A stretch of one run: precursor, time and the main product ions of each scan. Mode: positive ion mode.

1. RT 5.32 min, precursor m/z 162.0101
Mass;abundance
115.0534;1.000
116.0531;0.576
117.0494;0.339
121.0754;0.241
152.0526;0.217
142.0649;0.197
90.0437;0.193
101.9498;0.183
141.0703;0.173
144.0382;0.159
146.0852;0.153
156.9705;0.149
129.0419;0.139
116.8966;0.068
135.0932;0.058
141.1105;0.054

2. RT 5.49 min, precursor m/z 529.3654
Mass;abundance
511.3545;1.000
423.1966;0.617
121.0975;0.591
223.0911;0.583
185.0823;0.531
359.2186;0.531
148.9887;0.522
307.2264;0.496
257.1858;0.487
233.8356;0.479
358.2101;0.479
331.1736;0.444
482.3754;0.444
345.2644;0.435
159.0874;0.426
338.0872;0.426
327.0901;0.417
527.3506;0.409
243.1261;0.400
328.1347;0.400
264.0840;0.391
415.0946;0.391
243.0051;0.383
323.1463;0.383
329.2172;0.383
498.2574;0.383
318.8354;0.374
486.3437;0.365

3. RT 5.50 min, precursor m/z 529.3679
Mass;abundance
358.0978;1.000
511.3367;0.859
164.1009;0.823
337.2119;0.812
395.8383;0.800
273.9077;0.788
230.9374;0.753
349.8826;0.730
109.1019;0.659
278.9904;0.659
295.1680;0.647
299.2372;0.624
357.1833;0.600
400.0348;0.600
445.3293;0.600
512.3160;0.600
336.8685;0.588
352.1795;0.588
373.2405;0.588
477.3074;0.588
485.2278;0.576
187.1178;0.565
214.9467;0.565
486.3727;0.553
479.8766;0.541
285.2279;0.530
191.1439;0.518
271.1971;0.518

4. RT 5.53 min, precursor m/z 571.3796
Mass;abundance
112.9942;1.000
222.9925;0.837
286.9012;0.825
496.3168;0.813
234.1273;0.750
278.1371;0.750
352.9536;0.750
107.9679;0.737
311.0679;0.713
243.0108;0.600
307.1490;0.575
354.1323;0.575
417.1276;0.562
206.9206;0.550
296.8634;0.537
533.2294;0.537
275.0588;0.525
507.3108;0.512
559.2100;0.487
319.2221;0.475
350.8926;0.475
425.2679;0.475
511.3307;0.475
293.0489;0.462
569.3079;0.438
249.1014;0.425
325.2203;0.425
406.1849;0.412

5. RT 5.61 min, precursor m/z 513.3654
Mass;abundance
345.2380;1.000
346.2441;0.319
429.2965;0.304
158.9594;0.282
217.1269;0.205
209.1170;0.202
105.0680;0.196
218.1927;0.193
191.1019;0.187
495.3446;0.184
132.9899;0.181
119.0824;0.178
376.8840;0.178
431.3277;0.178
430.3054;0.175
387.9053;0.172
371.2238;0.169
256.0764;0.163
310.2339;0.163
257.1827;0.159
466.1576;0.156
329.2378;0.153
457.3436;0.153
329.1017;0.144
422.2537;0.144
215.1256;0.138
274.9077;0.138
339.2190;0.138

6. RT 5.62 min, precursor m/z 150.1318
Mass;abundance
135.1028;1.000
134.0953;0.511
120.0806;0.224
136.1048;0.157
93.0678;0.093
148.1141;0.069
133.0726;0.060
106.0639;0.055
104.0472;0.051
137.1369;0.051
132.0831;0.047
136.1328;0.041
92.0588;0.037
115.0517;0.037
124.0745;0.037
137.1098;0.037
94.0705;0.036
122.0959;0.035
81.9932;0.034
134.9400;0.034
121.9642;0.033
95.8725;0.031
107.0702;0.031
119.0805;0.031
134.1187;0.031

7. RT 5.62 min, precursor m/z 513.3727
Mass;abundance
345.2394;1.000
429.2915;0.474
510.2638;0.349
341.9849;0.321
456.3994;0.288
430.1507;0.284
323.0893;0.270
211.0237;0.265
365.2224;0.260
412.1280;0.260
347.2460;0.256
373.2306;0.256
489.0867;0.251
158.9645;0.242
440.8117;0.223
496.8727;0.223
126.0597;0.219
149.0933;0.214
329.2505;0.214
431.3031;0.214
277.8492;0.209
199.1457;0.205
201.0883;0.205
430.2861;0.205
169.0487;0.195
425.2897;0.195
346.2420;0.191
243.9338;0.186

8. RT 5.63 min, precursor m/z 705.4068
Mass;abundance
637.3497;1.000
638.3591;0.260
120.0683;0.196
368.0882;0.174
431.0593;0.160
437.2255;0.146
438.4290;0.146
537.7767;0.146
127.0403;0.135
347.8990;0.133
365.1235;0.133
453.1653;0.133
465.1614;0.130
663.2264;0.130
288.9317;0.127
486.1027;0.127
506.0624;0.127
579.8238;0.127
685.0630;0.127
703.4150;0.127
215.1024;0.124
208.1397;0.122
370.8349;0.122
640.3627;0.116
507.2899;0.113
185.0364;0.105
703.4349;0.105
615.2266;0.102

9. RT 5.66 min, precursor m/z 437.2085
Mass;abundance
303.1123;1.000
122.0984;0.415
277.0061;0.366
177.1283;0.361
189.1250;0.344
271.9953;0.339
231.0927;0.300
149.1298;0.290
211.0324;0.290
358.9586;0.284
245.9678;0.279
121.0998;0.273
363.0046;0.268
159.0850;0.262
247.9162;0.257
277.8127;0.257
245.0479;0.251
283.0887;0.251
333.1834;0.240
129.0921;0.230
195.0608;0.230
258.0709;0.224
371.1530;0.224
170.0256;0.219
326.0976;0.219
417.2508;0.213
245.1133;0.197
434.8484;0.197

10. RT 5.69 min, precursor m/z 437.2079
Mass;abundance
151.0656;1.000
127.1166;0.900
303.1205;0.828
157.1031;0.814
105.0690;0.743
263.1954;0.743
151.1488;0.714
372.1735;0.714
162.9182;0.700
147.1169;0.686
232.9235;0.686
260.8019;0.686
357.1997;0.686
177.0250;0.671
291.9774;0.657
221.1394;0.643
295.1589;0.643
176.0835;0.614
321.1388;0.614
377.2047;0.614
237.0329;0.586
377.1622;0.557
418.3041;0.543
295.0016;0.529
235.1125;0.514
324.9699;0.471
217.1181;0.414
177.9105;0.400

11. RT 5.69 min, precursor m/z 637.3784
Mass;abundance
365.1046;1.000
366.1119;0.539
477.2705;0.266
365.1576;0.262
553.2691;0.246
354.2830;0.242
411.2152;0.242
581.8668;0.231
107.9682;0.223
233.0784;0.215
408.1577;0.207
276.1432;0.199
333.2014;0.199
356.8387;0.191
412.2369;0.191
515.2728;0.191
291.1584;0.184
398.9026;0.184
438.2080;0.180
294.9230;0.176
231.0865;0.168
367.9315;0.168
162.9385;0.164
443.1630;0.164
218.9018;0.160
199.0501;0.152
517.2082;0.152
461.2163;0.148

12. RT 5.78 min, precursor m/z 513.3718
Mass;abundance
345.2393;1.000
511.3275;0.682
429.3024;0.460
511.2899;0.365
511.2993;0.352
346.2401;0.306
373.2311;0.257
374.2289;0.226
371.2409;0.204
430.2948;0.157
164.9030;0.116
327.2232;0.116
249.1490;0.114
221.9451;0.112
175.1472;0.110
255.0327;0.108
291.2058;0.106
347.2395;0.106
495.3419;0.106
332.8817;0.104
425.2031;0.104
287.2019;0.102
473.3220;0.102
97.0275;0.100
222.1200;0.098
371.1719;0.096
344.2149;0.094
352.8945;0.094

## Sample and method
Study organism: Scleractinia
Instrument: maXis
Study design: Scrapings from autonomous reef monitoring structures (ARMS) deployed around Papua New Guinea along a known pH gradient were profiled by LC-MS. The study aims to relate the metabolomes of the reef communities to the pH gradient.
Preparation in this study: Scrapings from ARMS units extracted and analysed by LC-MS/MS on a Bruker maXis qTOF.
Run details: setting: coral reef with pH gradient, Papua New Guinea; material: ARMS unit scrapings; method: maXis qTOF LC-MS
Project: Papua New Guinea pH gradient ARMS
Keywords: marine, coral, ARMS
